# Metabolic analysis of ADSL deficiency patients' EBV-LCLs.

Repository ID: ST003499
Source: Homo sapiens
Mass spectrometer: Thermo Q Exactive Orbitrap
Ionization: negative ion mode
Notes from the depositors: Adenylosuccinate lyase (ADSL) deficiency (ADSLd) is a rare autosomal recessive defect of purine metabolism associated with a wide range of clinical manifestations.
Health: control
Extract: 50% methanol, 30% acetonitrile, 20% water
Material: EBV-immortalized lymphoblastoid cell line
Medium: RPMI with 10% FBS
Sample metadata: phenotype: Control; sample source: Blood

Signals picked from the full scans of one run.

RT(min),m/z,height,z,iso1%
11.92,219.208,6.7e4,-,-
11.94,235.954,2.5e5,-,-
11.94,161.994,2.3e5,-,-
11.94,201.986,2.0e5,-,-
11.94,125.900,1.9e5,-,-
11.94,94.993,1.1e5,-,-
11.94,303.013,1.0e5,-,-
11.94,313.931,9.7e4,-,-
11.94,180.004,9.7e4,-,-
11.94,281.031,8.0e4,-,-
11.94,94.990,7.1e4,-,-
11.94,164.083,6.2e4,-,-
11.96,115.004,6.8e5,-,-
11.96,142.917,1.6e5,-,-
11.96,219.062,1.6e5,-,-
11.96,217.989,1.5e5,-,-
11.96,254.882,1.4e5,-,-
11.96,224.916,9.7e4,-,-
11.96,223.994,7.9e4,-,-
11.96,222.765,7.9e4,-,-
11.96,207.051,7.5e4,-,-
11.98,252.925,3.0e5,-,-
11.98,172.025,2.4e5,-,-
11.98,259.971,2.3e5,-,-
11.98,111.009,1.3e5,-,-
11.98,357.948,1.2e5,-,-
11.98,134.961,1.0e5,-,-
11.98,175.025,1.0e5,-,-
11.98,192.920,8.9e4,-,-
11.98,163.025,8.4e4,-,-
11.98,96.046,8.0e4,-,-
11.98,181.014,7.7e4,-,-
11.98,184.025,6.4e4,-,-
12.00,170.997,7.7e5,-,-
12.00,125.900,2.1e5,-,-
12.00,272.947,1.1e5,-,-
12.00,182.997,9.6e4,-,-
12.00,168.981,9.4e4,-,-
12.00,220.900,8.1e4,-,-
12.00,455.925,7.0e4,-,-
12.02,197.895,5.3e5,-,-
12.02,229.012,4.5e5,-,-
12.02,178.884,2.4e5,-,-
12.02,326.989,2.0e5,-,-
12.02,216.981,1.4e5,-,-
12.05,194.937,8.0e5,-,-
12.05,149.097,1.2e5,-,-
12.07,448.005,2.3e5,-,-
12.07,132.971,1.8e5,-,-
12.07,719.954,1.2e5,-,-
12.07,328.969,1.1e5,-,-
12.07,216.916,1.1e5,-,-
12.07,445.017,7.7e4,-,-
12.09,132.998,4.6e5,-,-
12.09,169.850,4.6e5,-,-
12.09,133.032,2.6e5,-,-
12.09,136.950,2.1e5,-,-
12.09,133.027,2.0e5,-,-
12.09,420.022,1.9e5,-,-
12.09,643.959,1.9e5,-,-
12.09,133.003,1.7e5,-,-
12.11,621.977,3.4e5,-,-
12.11,176.943,3.0e5,-,-
12.11,252.973,1.6e5,-,-
12.11,290.968,1.4e5,-,-
12.11,164.957,8.2e4,-,-
12.13,152.927,6.2e5,-,-
12.13,71.014,6.1e5,-,-
12.13,96.959,3.7e5,-,-
12.13,96.944,2.6e5,-,-
12.13,275.022,2.0e5,-,-
12.13,72.993,1.9e5,-,-
12.13,221.060,1.5e5,-,-
12.13,325.875,1.5e5,-,-
12.13,166.051,1.4e5,-,-
12.13,154.996,5.9e4,-,-
12.15,610.801,8.1e5,-,-
12.15,586.855,4.1e5,-,-
12.15,706.814,2.6e5,-,-
12.15,195.951,2.5e5,-,-
12.15,194.970,1.7e5,-,-
12.17,534.806,3.1e5,-,-
12.17,474.813,2.0e5,-,-
12.17,804.791,1.3e5,-,-
12.19,180.952,6.3e5,-,-
12.19,545.982,1.5e5,-,-
12.19,91.988,6.6e4,-,-
12.19,554.780,6.3e4,-,-
12.21,510.860,8.3e5,-,-
12.21,87.009,4.3e5,-,-
12.21,175.946,4.0e5,-,-
12.21,357.000,3.8e5,-,-
12.21,142.051,3.7e5,-,-
12.21,178.884,3.4e5,-,-
12.21,96.996,2.8e5,-,-
12.21,432.857,2.6e5,-,-
12.21,684.832,2.4e5,-,-
12.21,330.871,2.4e5,-,-
12.21,96.942,2.4e5,-,-
12.21,316.869,1.6e5,-,-
12.21,93.018,7.2e4,-,-
12.23,308.058,5.3e5,-,-
12.23,88.040,4.7e5,-,-
12.23,392.905,1.8e5,-,-
12.23,239.060,1.7e5,-,-
12.23,335.880,1.7e5,-,-
12.23,428.847,1.4e5,-,-
12.26,178.940,6.3e5,-,-
12.26,294.928,4.9e5,-,-
12.26,157.051,1.7e5,-,-
12.26,406.035,1.6e5,-,-
12.26,256.917,1.6e5,-,-
12.26,131.046,1.5e5,-,-
12.26,102.020,1.1e5,-,-
12.26,78.952,1.0e5,-,-
12.26,218.933,1.0e5,-,-
12.26,293.176,6.7e4,-,-
12.28,80.965,4.0e5,-,-
12.28,176.944,3.8e5,-,-
12.28,194.974,3.5e5,-,-
12.28,272.924,1.7e5,-,-
12.28,176.959,1.5e5,-,-
12.28,572.791,1.4e5,-,-
12.28,652.757,1.4e5,-,-
12.30,97.974,3.8e5,-,-
12.30,194.917,2.9e5,-,-
12.30,194.958,2.6e5,-,-
12.30,256.910,2.2e5,-,-
12.30,172.142,1.3e5,-,-
12.30,436.828,1.3e5,-,-
12.30,543.031,1.2e5,-,-
12.32,194.956,5.9e5,-,-
12.32,232.893,2.8e5,-,-
12.32,116.035,1.8e5,-,-
12.32,234.158,1.5e5,-,-
12.32,156.936,1.5e5,-,-
12.32,125.900,1.4e5,-,-
12.32,526.825,1.2e5,-,-
12.32,404.054,1.2e5,-,-
12.32,207.103,1.1e5,-,-
12.32,414.887,1.1e5,-,-
12.32,176.912,1.0e5,-,-
12.34,394.847,4.9e5,-,-
12.34,189.052,3.0e5,-,-
12.34,234.914,2.2e5,-,-
12.34,194.961,2.1e5,-,-
12.34,276.895,1.7e5,-,-
12.34,129.039,1.6e5,-,-
12.36,608.837,4.1e5,-,-
12.36,252.925,2.5e5,-,-
12.36,364.945,2.3e5,-,-
12.36,474.813,2.1e5,-,-
12.36,194.976,1.6e5,-,-
12.36,454.839,1.6e5,-,-
12.36,213.078,1.5e5,-,-
12.36,185.902,1.4e5,-,-
12.36,296.895,1.2e5,-,-
12.36,315.880,1.2e5,-,-
12.36,122.025,1.1e5,-,-
12.36,514.825,1.1e5,-,-
12.36,164.957,9.5e4,-,-
12.38,314.881,6.9e5,-,-
12.38,146.046,5.1e5,-,-
12.38,535.038,2.7e5,-,-
12.38,356.862,2.5e5,-,-
12.38,194.922,1.7e5,-,-
12.38,632.783,1.2e5,-,-
12.38,232.902,1.1e5,-,-
12.38,132.946,9.1e4,-,-
12.38,78.966,8.3e4,-,-
12.40,241.012,3.3e5,-,-
12.40,352.891,2.7e5,-,-
12.40,338.989,1.8e5,-,-
12.40,176.951,1.4e5,-,-
12.40,177.940,1.1e5,-,-
12.40,249.171,9.9e4,-,-
12.40,296.869,9.5e4,-,-
12.42,255.913,2.9e5,-,-
12.42,176.928,2.1e5,-,-
12.42,135.945,9.3e4,-,-
12.42,194.869,7.3e4,-,-
12.44,118.051,9.9e4,-,-
12.47,685.008,2.9e5,-,-
12.47,282.522,1.9e5,-,-
12.47,104.036,9.9e4,-,-
12.49,216.981,3.5e5,-,-
12.49,663.026,3.5e5,-,-
12.49,387.011,1.6e5,-,-
12.49,761.003,9.0e4,-,-
12.49,85.013,8.2e4,-,-
12.51,289.033,5.8e5,-,-
12.51,402.995,5.6e5,-,-
12.51,176.944,2.8e5,-,-
12.51,161.046,2.6e5,-,-
12.51,98.967,1.9e5,-,-
12.51,125.900,1.6e5,-,-
12.51,782.984,1.5e5,-,-
12.51,140.035,1.3e5,-,-
12.51,140.072,1.0e5,-,-
12.51,141.067,9.3e4,-,-
